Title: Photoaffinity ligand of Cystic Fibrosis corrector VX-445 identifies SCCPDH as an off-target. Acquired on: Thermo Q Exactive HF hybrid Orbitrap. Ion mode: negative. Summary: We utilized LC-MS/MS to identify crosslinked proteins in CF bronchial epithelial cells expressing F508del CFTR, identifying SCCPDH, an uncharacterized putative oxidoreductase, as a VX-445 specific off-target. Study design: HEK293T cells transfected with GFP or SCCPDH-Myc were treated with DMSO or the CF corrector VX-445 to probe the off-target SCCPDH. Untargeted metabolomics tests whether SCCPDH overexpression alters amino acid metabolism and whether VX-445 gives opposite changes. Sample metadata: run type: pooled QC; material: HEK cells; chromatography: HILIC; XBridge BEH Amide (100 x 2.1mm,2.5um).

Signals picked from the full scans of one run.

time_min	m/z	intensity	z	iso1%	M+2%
0.02	236.759	1.4e5	-	-	-
0.02	100.905	1.4e5	-	-	-
0.02	159.886	9.9e4	-	-	-
0.02	223.798	9.5e4	-	-	-
0.02	100.904	9.2e4	-	-	-
0.02	221.800	8.9e4	-	-	-
0.02	307.856	7.0e4	-	-	-
0.02	108.935	5.8e4	-	-	-
0.02	102.902	5.4e4	-	-	-
0.02	337.861	5.1e4	-	-	-
0.02	224.909	4.9e4	-	-	-
0.02	225.796	4.9e4	-	-	-
0.02	125.900	3.8e4	-	-	-
0.02	192.932	3.5e4	-	-	-
0.02	125.898	3.5e4	-	-	-
0.02	210.884	3.2e4	-	-	-
0.03	110.933	2.5e4	-	-	-
0.03	554.719	9.0e4	-	-	-
0.03	353.849	8.5e4	-	-	-
0.03	334.864	1.6e5	1	4	-
0.03	340.854	4.7e4	-	-	-
0.03	163.928	3.0e4	-	-	-
0.03	484.771	2.6e4	-	-	-
0.04	326.830	2.2e5	-	-	-
0.04	335.862	1.1e5	-	-	-
0.04	630.721	2.4e4	-	-	-
0.04	328.827	6.3e4	-	-	-
0.05	484.789	5.3e4	-	-	-
0.05	310.860	2.5e4	-	-	-
0.05	102.933	2.5e4	-	-	-
0.06	192.928	6.9e4	-	-	-
0.06	308.864	6.6e4	-	-	-
0.06	480.794	6.2e4	-	-	-
0.07	586.692	4.2e4	-	-	-
0.10	106.041	1.4e5	-	-	-
0.11	192.928	6.0e4	-	-	-
0.13	106.040	1.6e5	-	-	-
0.26	106.041	1.2e5	-	-	-
0.30	106.041	1.1e5	-	-	-
0.34	106.041	1.1e5	-	-	-
